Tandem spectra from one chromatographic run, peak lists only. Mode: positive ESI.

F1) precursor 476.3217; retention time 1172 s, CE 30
<pre>
59.0603	27
61.8229	27
76.2219	22
88.1120	100
</pre>

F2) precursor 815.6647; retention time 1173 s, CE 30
<pre>
135.1161	36
184.0738	100
303.7014	36
799.7880	41
</pre>

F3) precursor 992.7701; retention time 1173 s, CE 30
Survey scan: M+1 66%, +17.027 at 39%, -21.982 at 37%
<pre>
114.6846	83
324.8470	100
843.9471	91
</pre>

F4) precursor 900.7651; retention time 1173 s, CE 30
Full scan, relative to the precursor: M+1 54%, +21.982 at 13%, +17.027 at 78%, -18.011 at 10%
<pre>
95.0851	31
109.1028	28
117.0707	31
135.1166	34
184.0738	100
231.2351	31
277.2174	34
307.6689	40
367.9507	28
744.9062	36
782.4319	29
823.3499	37
</pre>

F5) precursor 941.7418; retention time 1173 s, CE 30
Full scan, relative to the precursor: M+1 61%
<pre>
121.1014	47
131.0856	30
134.9505	31
135.1163	45
161.1318	45
173.1331	37
184.0737	37
287.2374	76
339.2899	62
496.7371	38
603.5402	100
625.5182	77
802.3813	34
</pre>

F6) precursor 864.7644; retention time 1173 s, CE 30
<pre>
91.0542	36
93.0696	42
95.0853	100
109.1012	67
119.0849	46
121.1016	52
135.1173	81
147.1158	46
153.9565	32
161.1327	36
569.4600	53
571.4724	53
575.5081	40
617.5604	49
</pre>

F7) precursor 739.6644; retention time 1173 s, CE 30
<pre>
109.6931	56
115.5560	64
143.7827	66
165.7956	58
231.6265	71
515.6176	62
620.5674	100
</pre>

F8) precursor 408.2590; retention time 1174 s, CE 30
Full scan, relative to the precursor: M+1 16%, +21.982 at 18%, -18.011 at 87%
<pre>
88.1122	100
89.0596	81
121.8813	51
400.8261	52
</pre>

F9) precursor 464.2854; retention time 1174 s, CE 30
<pre>
74.0964	100
86.1007	11
88.1120	36
102.1278	20
</pre>

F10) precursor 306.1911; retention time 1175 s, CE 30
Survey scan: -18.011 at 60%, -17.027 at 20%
<pre>
110.8105	100
186.4306	81
</pre>

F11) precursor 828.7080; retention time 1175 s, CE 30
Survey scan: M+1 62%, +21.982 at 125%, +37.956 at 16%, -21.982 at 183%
<pre>
129.5971	100
159.6882	87
184.0735	94
294.3733	94
446.2801	92
</pre>

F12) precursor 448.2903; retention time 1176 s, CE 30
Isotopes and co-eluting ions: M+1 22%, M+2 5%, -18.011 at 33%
<pre>
52.2049	10
59.0603	14
75.1609	12
88.1119	100
102.1276	12
167.7441	10
</pre>

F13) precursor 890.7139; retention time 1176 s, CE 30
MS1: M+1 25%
<pre>
95.0852	62
106.8511	46
107.0855	71
109.1015	100
121.1013	62
131.0853	91
149.1325	84
184.0740	67
321.9492	52
570.4557	65
588.5037	83
</pre>

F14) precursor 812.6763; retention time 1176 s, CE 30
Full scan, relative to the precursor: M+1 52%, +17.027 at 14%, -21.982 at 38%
<pre>
88.1116	72
95.0852	86
99.9241	88
184.0731	97
197.0803	100
370.1643	74
513.7104	73
702.8303	98
810.1860	77
</pre>

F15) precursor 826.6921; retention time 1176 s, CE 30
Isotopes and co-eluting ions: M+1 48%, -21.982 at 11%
<pre>
93.0697	59
99.0038	41
109.1017	59
113.0046	38
121.1008	65
135.1170	68
147.1159	54
149.1329	45
175.8808	44
184.0741	83
337.8561	40
529.4210	42
531.4417	50
533.4587	100
557.4587	51
</pre>

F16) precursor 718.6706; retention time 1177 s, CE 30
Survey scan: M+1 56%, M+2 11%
<pre>
88.1123	13
282.2787	100
290.1437	10
339.2912	46
</pre>

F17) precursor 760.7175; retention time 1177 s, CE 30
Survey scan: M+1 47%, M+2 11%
<pre>
88.1119	100
89.0592	5
133.0859	5
184.0745	5
</pre>

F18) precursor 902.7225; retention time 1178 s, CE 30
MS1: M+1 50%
<pre>
95.0856	100
105.0701	33
107.0853	63
109.1011	65
119.0857	72
121.1010	53
123.1176	47
131.0859	52
133.1015	34
135.1167	52
145.1017	35
147.1173	42
159.1180	36
173.1336	38
184.0736	86
323.2570	44
583.4719	78
589.5153	52
</pre>

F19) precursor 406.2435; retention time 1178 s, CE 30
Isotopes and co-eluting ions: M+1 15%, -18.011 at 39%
<pre>
58.7108	17
59.6474	19
65.6284	17
88.1120	100
89.2601	19
125.4022	19
137.5937	18
184.4306	18
333.5360	19
</pre>

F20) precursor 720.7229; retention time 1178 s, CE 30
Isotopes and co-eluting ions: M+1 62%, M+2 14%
<pre>
88.1119	100
102.1276	7
214.2588	6
321.8078	7
</pre>

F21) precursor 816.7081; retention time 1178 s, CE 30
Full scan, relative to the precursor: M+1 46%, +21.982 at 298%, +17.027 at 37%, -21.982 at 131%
<pre>
184.0736	100
242.6078	48
242.6422	47
375.5787	52
</pre>

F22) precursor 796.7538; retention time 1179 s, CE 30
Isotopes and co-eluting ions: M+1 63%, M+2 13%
<pre>
88.1120	100
96.4842	6
102.7123	6
117.5593	7
197.0804	11
249.3385	6
</pre>

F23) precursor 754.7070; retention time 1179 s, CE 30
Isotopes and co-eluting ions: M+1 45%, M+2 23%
<pre>
83.9579	100
255.8281	56
571.2154	64
703.8997	69
</pre>

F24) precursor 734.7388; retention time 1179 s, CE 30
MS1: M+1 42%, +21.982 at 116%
<pre>
89.8778	47
100.9206	40
102.1276	100
650.5259	48
</pre>

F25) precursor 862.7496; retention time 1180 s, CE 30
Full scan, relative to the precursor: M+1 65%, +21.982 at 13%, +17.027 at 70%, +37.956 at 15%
<pre>
95.0853	66
121.1022	79
184.0729	87
257.1599	65
486.4000	80
563.4821	81
577.4854	100
830.4891	63
</pre>

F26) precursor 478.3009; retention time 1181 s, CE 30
<pre>
88.1119	100
</pre>

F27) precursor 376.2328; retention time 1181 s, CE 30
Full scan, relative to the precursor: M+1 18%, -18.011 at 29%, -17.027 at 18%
<pre>
88.1119	100
209.8888	15
267.9005	17
</pre>

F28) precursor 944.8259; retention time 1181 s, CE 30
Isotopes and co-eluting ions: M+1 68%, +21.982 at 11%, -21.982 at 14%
<pre>
107.0858	24
241.2326	17
337.2772	24
362.0773	18
643.4702	100
665.4531	22
686.8177	18
</pre>

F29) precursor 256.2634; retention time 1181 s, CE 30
<pre>
111.0449	11
194.0090	14
256.2642	100
</pre>

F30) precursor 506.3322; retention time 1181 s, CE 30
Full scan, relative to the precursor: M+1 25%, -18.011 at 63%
<pre>
77.9067	12
88.1120	100
116.0511	14
245.8998	12
</pre>

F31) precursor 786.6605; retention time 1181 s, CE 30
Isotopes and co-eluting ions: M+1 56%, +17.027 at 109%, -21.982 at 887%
<pre>
88.1117	68
148.5629	31
159.5395	38
184.0737	100
254.7215	31
</pre>

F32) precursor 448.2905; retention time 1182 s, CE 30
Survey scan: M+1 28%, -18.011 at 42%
<pre>
88.1119	100
93.1208	9
102.1277	15
300.0826	9
</pre>

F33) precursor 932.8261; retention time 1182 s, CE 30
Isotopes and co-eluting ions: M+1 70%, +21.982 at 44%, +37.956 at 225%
<pre>
121.1012	69
135.1170	100
291.8900	72
827.3675	57
</pre>

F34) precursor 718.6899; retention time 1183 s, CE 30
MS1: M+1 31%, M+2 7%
<pre>
76.9817	36
87.0220	39
88.1119	55
184.0746	53
218.1130	40
697.5508	41
718.6840	100
</pre>

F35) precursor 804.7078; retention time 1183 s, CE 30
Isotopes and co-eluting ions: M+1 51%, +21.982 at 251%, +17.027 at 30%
<pre>
89.0592	45
124.9032	34
135.0468	43
184.0729	100
</pre>

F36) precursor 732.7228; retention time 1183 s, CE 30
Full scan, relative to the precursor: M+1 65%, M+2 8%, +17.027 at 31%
<pre>
88.1117	67
89.0599	91
106.0508	54
125.8381	54
133.0863	100
497.0326	55
</pre>

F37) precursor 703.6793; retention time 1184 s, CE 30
<pre>
89.0593	100
133.0856	97
134.0895	63
137.1465	71
649.4981	67
</pre>

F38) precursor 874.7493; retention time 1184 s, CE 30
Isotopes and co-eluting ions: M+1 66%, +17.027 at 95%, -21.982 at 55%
<pre>
93.0402	43
94.0449	44
95.0850	55
121.1009	62
184.0735	100
242.1190	45
467.3109	45
589.5056	49
</pre>

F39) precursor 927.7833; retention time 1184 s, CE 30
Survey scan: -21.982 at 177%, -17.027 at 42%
<pre>
119.0851	51
135.1175	53
180.0037	49
419.8672	40
589.5181	86
590.5246	100
668.1113	42
744.6900	44
</pre>

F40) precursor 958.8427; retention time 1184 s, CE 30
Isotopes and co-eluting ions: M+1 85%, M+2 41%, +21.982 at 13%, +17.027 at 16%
<pre>
110.0702	32
144.0881	29
224.1122	36
310.3090	31
551.5079	100
</pre>

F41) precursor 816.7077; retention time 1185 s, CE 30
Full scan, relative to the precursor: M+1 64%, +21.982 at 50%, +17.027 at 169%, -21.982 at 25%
<pre>
95.0856	85
184.0731	92
342.9108	100
714.2147	97
</pre>

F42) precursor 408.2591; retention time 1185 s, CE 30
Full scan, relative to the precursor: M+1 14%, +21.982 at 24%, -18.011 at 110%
<pre>
57.0701	57
79.9081	63
88.1122	100
159.1427	62
195.1243	87
196.1900	67
</pre>

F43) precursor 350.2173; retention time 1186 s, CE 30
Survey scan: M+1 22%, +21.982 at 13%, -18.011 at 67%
<pre>
50.2524	84
55.8936	91
60.7411	82
62.5264	100
85.7105	82
86.3977	87
88.8315	92
90.1403	96
95.6040	86
265.7289	83
</pre>

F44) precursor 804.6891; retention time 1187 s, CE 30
<pre>
89.0598	47
123.0691	38
184.0742	100
451.2679	35
651.5613	42
</pre>

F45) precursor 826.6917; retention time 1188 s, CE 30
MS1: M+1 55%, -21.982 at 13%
<pre>
109.1016	57
110.1335	47
123.1174	49
132.1385	43
184.0738	100
326.9460	44
347.8589	45
502.0260	50
</pre>

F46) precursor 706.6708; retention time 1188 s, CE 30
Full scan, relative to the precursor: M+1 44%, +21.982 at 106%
<pre>
88.1117	65
185.8990	61
187.1688	52
262.2699	66
495.2664	100
551.3281	57
699.3478	66
</pre>

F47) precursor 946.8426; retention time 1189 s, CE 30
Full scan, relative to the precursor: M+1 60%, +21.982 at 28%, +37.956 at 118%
<pre>
98.9076	69
201.1011	71
272.9001	74
335.3685	100
367.1913	77
617.5478	86
</pre>

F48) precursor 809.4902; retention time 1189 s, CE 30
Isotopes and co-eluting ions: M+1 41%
<pre>
88.1122	100
102.1276	89
102.9425	44
184.0734	62
266.8227	45
683.2490	52
729.1951	42
754.1418	41
</pre>

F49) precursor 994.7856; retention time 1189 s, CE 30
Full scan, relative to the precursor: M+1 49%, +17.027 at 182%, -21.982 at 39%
<pre>
184.8521	36
310.3108	100
366.8104	29
587.5377	81
648.8210	31
965.5572	35
</pre>

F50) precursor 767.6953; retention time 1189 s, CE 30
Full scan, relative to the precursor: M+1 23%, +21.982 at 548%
<pre>
95.0858	52
102.1279	100
184.0737	50
310.9989	46
336.8147	43
527.4081	62
649.9317	46
</pre>

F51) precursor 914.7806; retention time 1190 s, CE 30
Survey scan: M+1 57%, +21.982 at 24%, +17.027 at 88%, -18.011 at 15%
<pre>
120.9101	9
159.1178	10
184.0732	100
240.7909	8
277.2155	15
459.3731	8
577.5212	14
603.5354	12
615.5002	13
788.9913	9
</pre>

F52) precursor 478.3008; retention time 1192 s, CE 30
<pre>
88.1119	100
</pre>

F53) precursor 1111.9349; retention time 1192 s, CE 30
<pre>
131.1019	32
209.8120	34
329.7660	33
343.3123	35
558.5484	34
603.5378	100
</pre>

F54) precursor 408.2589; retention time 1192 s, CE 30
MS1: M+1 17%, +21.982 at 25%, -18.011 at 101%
<pre>
59.9525	52
88.1118	100
195.1223	53
205.8424	48
</pre>

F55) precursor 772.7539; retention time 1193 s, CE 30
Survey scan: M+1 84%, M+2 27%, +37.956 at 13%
<pre>
88.1118	100
88.6260	14
89.3536	13
114.7756	13
117.1885	14
142.3190	12
171.4292	12
184.0738	47
</pre>

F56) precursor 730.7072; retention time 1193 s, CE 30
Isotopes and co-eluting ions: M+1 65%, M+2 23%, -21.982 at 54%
<pre>
151.8371	90
264.1921	83
392.2924	85
518.5995	100
</pre>

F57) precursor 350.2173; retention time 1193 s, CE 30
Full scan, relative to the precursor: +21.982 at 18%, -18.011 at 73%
<pre>
62.9049	76
65.1874	70
174.0164	100
328.9918	66
</pre>

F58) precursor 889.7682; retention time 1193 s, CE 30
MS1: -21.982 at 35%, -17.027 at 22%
<pre>
93.0696	43
95.0855	100
97.1007	34
107.0857	56
109.1015	63
117.0701	38
119.0861	64
121.1009	58
123.1167	33
131.0854	55
133.1011	60
135.1174	55
145.1015	52
159.1163	50
201.1640	81
571.4746	96
589.5167	35
591.5064	44
</pre>

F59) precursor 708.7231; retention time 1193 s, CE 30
<pre>
88.1119	46
189.9915	24
255.9552	28
495.2671	100
551.3302	96
553.5927	27
607.3918	70
</pre>

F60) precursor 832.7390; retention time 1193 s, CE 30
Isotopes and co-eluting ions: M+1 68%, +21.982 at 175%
<pre>
88.1120	100
131.0717	31
184.0738	56
412.3887	35
</pre>

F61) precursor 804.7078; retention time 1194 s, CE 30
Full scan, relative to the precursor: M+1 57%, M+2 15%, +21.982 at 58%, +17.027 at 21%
<pre>
95.0857	55
124.8443	54
145.0707	53
184.0735	100
269.2042	47
508.4472	70
713.8450	62
</pre>

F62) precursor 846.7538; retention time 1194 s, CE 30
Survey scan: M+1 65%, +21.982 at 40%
<pre>
89.1147	69
102.1272	100
124.8332	63
184.0734	98
235.9855	66
275.8067	66
297.7224	62
547.4714	76
561.4783	62
705.6848	84
806.4850	68
</pre>

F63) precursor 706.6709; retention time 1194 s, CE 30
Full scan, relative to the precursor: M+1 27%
<pre>
97.1547	91
115.9716	81
117.9796	80
168.6395	100
268.6693	83
394.6639	82
</pre>

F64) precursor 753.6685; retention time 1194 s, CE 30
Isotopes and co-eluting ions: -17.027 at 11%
<pre>
95.0857	83
149.1334	69
158.9212	64
184.0749	82
467.3995	100
551.4919	81
</pre>

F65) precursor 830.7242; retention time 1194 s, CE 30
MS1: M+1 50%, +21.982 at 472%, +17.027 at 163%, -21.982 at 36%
<pre>
134.9319	66
184.0736	100
441.0877	68
797.8431	71
</pre>

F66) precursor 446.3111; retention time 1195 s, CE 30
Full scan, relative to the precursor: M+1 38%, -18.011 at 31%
<pre>
74.0961	16
75.5269	13
80.6517	12
86.4110	12
88.1118	100
98.8316	13
102.1276	42
169.6801	12
</pre>

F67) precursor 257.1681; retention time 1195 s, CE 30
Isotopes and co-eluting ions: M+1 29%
<pre>
113.9873	14
122.0427	12
257.1665	100
</pre>

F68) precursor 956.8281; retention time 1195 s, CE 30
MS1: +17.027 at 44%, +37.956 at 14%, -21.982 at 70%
<pre>
121.1009	32
135.1178	49
138.0694	29
142.9961	28
175.1481	38
287.2377	89
300.0565	27
617.5497	100
625.5195	44
639.5464	38
872.1940	30
</pre>

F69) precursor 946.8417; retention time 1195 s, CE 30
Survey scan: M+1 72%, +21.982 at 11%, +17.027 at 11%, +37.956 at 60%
<pre>
167.9212	66
229.1943	57
645.4885	74
667.4625	100
727.5923	62
</pre>

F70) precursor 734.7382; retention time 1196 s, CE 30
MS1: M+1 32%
<pre>
88.1120	100
102.1278	3
541.9790	3
584.2424	4
</pre>

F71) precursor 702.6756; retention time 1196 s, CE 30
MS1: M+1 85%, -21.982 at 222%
<pre>
78.1060	16
89.0596	100
133.0862	94
177.1117	17
230.2924	16
292.9894	15
331.7567	17
702.6743	20
</pre>

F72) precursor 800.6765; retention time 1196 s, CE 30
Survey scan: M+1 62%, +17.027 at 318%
<pre>
95.0856	44
121.1014	30
150.9165	33
184.0733	90
535.4748	100
563.8109	30
</pre>

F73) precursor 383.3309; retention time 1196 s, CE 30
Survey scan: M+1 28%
<pre>
67.5924	12
88.1120	20
91.4070	12
140.2846	13
383.3322	100
</pre>

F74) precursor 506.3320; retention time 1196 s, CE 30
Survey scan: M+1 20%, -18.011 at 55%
<pre>
88.1120	100
102.1275	14
164.2635	11
233.5908	11
</pre>

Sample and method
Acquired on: Thermo Orbitrap ID-X Tribrid
Sample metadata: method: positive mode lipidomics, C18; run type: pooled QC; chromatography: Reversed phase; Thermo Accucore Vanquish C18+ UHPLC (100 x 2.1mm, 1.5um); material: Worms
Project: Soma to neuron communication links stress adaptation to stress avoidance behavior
